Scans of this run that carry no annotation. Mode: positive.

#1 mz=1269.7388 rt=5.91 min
547.2708 195
548.2737 70
607.2924 999
608.2952 395
609.2979 41

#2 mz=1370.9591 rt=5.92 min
327.0777 47
383.1411 192
439.2035 464
440.2065 133
495.2662 999
496.2691 290
551.3287 463
552.3317 162
607.3914 374
608.3950 156
663.4544 492
664.4575 227
708.5115 53

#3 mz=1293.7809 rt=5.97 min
547.2709 440
548.2733 174
607.2924 999
608.2962 447

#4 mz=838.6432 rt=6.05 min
80.0550 16
81.0704 11
87.0447 8
93.0706 6
95.0862 8
102.0685 8
109.1021 7
117.0924 21
119.0865 6
124.0823 6
146.0947 14
168.1078 7
175.1346 5
313.2762 8
338.2812 6
480.0689 6
500.3269 11
838.6384 999

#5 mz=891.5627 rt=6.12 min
423.2183 999
424.2225 390
437.2360 90
440.2192 105
481.2242 129
483.2430 169
484.2457 121
495.2402 296
496.2499 220
497.2358 119
509.2290 157
510.2338 85
511.2328 82
525.2474 110
527.2651 193
528.2694 84
539.2418 124
568.2796 78
569.2769 271
570.2632 344
571.2548 887
572.2592 276
612.2582 756
613.2645 935
614.2704 262
849.5548 117
850.5552 84
891.5600 146

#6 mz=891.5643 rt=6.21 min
423.2186 786
424.2222 324
440.2298 90
465.2292 77
481.2227 117
483.2411 143
484.2469 101
495.2399 196
496.2496 182
497.2306 89
509.2301 202
510.2350 95
511.2330 90
512.2404 72
525.2492 91
527.2665 161
539.2418 165
568.2695 88
569.2627 288
570.2614 291
571.2551 932
572.2584 334
612.2588 925
613.2650 999
614.2687 332
849.5505 138
850.5562 84
891.5635 183

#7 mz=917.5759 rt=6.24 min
95.0865 248
107.0867 154
137.0598 503
277.1808 346
399.1888 195
465.2311 332
480.2587 180
503.2449 999
504.2492 377
521.2585 277
547.2348 330
552.2750 332
565.2451 777
566.2504 294
579.2608 891
580.2634 472
581.2412 653
599.2644 202
606.2592 174
607.2534 538
608.2628 276
639.2788 774
640.2853 436
641.2925 174
859.5585 188
885.5571 263
886.5753 236
917.5717 451

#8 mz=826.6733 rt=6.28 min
80.0553 52
81.0709 74
87.0450 53
89.0608 58
93.0711 60
95.0865 67
102.0688 55
109.1024 52
115.0762 43
117.0913 102
121.1028 60
124.0825 57
133.0878 59
146.0940 73
168.1093 68
177.0574 55
197.0845 51
250.2537 79
262.2271 55
262.2529 999
263.2568 222
280.2682 73
447.3549 46
628.6047 157
629.6102 83
646.6262 69

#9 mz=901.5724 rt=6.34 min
309.1386 67
475.2218 65
485.2423 87
503.2530 85
515.2470 163
516.2537 67
531.2394 486
532.2436 204
545.2188 334
546.2198 150
559.2360 174
560.2512 61
563.2687 467
564.2703 216
565.2466 149
573.2106 96
583.2564 128
591.2617 999
592.2640 478
593.2694 86
605.2394 650
606.2435 259
607.2657 76
622.2856 134
623.2878 514
624.2794 223
625.2657 327
901.5772 203

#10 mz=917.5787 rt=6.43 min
465.2296 337
466.2412 102
480.2506 185
503.2448 999
504.2486 349
521.2540 395
522.2703 114
547.2358 304
548.2516 120
552.2736 343
553.2802 131
565.2451 657
566.2480 296
579.2608 775
580.2664 424
581.2743 323
606.2519 166
607.2543 484
608.2595 190
609.2750 198
639.2827 980
640.2872 500
641.2977 427
799.5695 95
885.5548 326
886.5564 356
887.5747 95
917.5764 555

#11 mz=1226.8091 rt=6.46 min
203.1068 145
219.1748 84
259.1441 52
259.1693 999
260.1726 165

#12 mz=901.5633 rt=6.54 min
475.2165 77
499.2227 132
515.2515 88
517.2253 280
518.2276 190
529.2349 143
531.2415 300
532.2514 121
535.2343 203
536.2499 108
545.2188 528
546.2187 223
547.2453 135
559.2458 121
563.2728 367
564.2763 154
565.2432 184
573.2256 154
591.2620 376
592.2643 165
593.2595 104
605.2393 538
606.2437 258
622.2643 129
623.2699 999
624.2748 413
625.2784 209
873.5767 97

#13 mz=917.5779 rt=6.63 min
465.2279 301
466.2401 117
477.2719 97
479.2530 120
480.2592 111
491.2209 100
503.2449 999
504.2478 371
521.2556 306
522.2665 85
547.2350 307
548.2485 135
552.2730 353
553.2840 122
565.2449 780
566.2479 362
579.2612 829
580.2637 477
606.2462 193
607.2559 521
608.2570 208
621.2720 162
623.2579 78
639.2805 739
640.2841 401
885.5538 355
886.5557 320
917.5659 280

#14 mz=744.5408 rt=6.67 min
81.0709 92
95.0867 131
109.1020 68
117.0923 79
195.0030 999
244.1372 111
253.1102 50
271.1204 40
285.2466 102
290.1422 46
305.1777 43
308.1546 108
337.2783 79
460.2762 119
551.5070 48
572.3902 150
575.5132 95
684.5140 153
685.5320 104
744.5405 837

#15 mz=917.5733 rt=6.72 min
321.1703 123
465.2293 265
466.2383 126
479.2488 114
480.2570 131
503.2442 999
504.2463 384
521.2539 321
522.2654 153
547.2330 283
548.2497 160
551.2728 128
552.2726 421
553.2857 174
565.2459 691
566.2477 320
579.2596 685
580.2639 409
606.2591 142
607.2556 361
608.2607 243
621.2812 138
639.2805 661
640.2844 361
641.2980 186
885.5594 418
886.5518 269
917.5702 411

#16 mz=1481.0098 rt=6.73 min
533.2652 85
534.2684 73
539.2421 999
540.2443 553
541.2570 85
575.5134 66
593.2753 140
594.2936 77
609.4505 153
610.4645 104
616.2729 65
872.5997 62
893.5530 151
894.5597 165

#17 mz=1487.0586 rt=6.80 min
539.2417 999
540.2448 469
541.2489 72
615.2568 47
893.5560 131
894.5601 128

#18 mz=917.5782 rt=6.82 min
81.0706 70
137.0612 89
465.2278 290
477.2737 75
480.2538 73
503.2450 999
504.2467 371
520.2504 70
521.2551 313
522.2659 97
547.2307 293
552.2741 374
553.2889 166
565.2420 613
566.2476 279
579.2597 820
580.2637 454
606.2487 309
607.2576 657
608.2587 276
621.2731 71
638.2747 93
639.2790 817
640.2823 450
799.5693 75
885.5563 619
886.5522 396
917.5679 480

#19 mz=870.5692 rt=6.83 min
459.2174 105
460.2243 81
461.2317 73
519.2388 41
533.2546 999
534.2575 218
592.2681 321
593.2756 971
594.2789 222

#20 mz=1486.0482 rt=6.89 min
539.2417 999
540.2452 293
615.2680 50
893.5558 162
894.5515 91

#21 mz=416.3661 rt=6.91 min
119.0870 47
120.0897 47
150.0679 202
151.0754 999
152.0826 144
191.1069 276
416.3649 574

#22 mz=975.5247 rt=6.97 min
525.2296 57
553.2213 999
554.2245 442
575.2156 141
629.2509 130
907.5508 68
908.5438 45

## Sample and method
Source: Zea mays
MS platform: Q-Exactive
Preparation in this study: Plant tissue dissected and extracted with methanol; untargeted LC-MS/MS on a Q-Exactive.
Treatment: untreated control
Extract: methanol
Material: corn plant tissue
Study: Corn-Bacillus Interaction V
Repository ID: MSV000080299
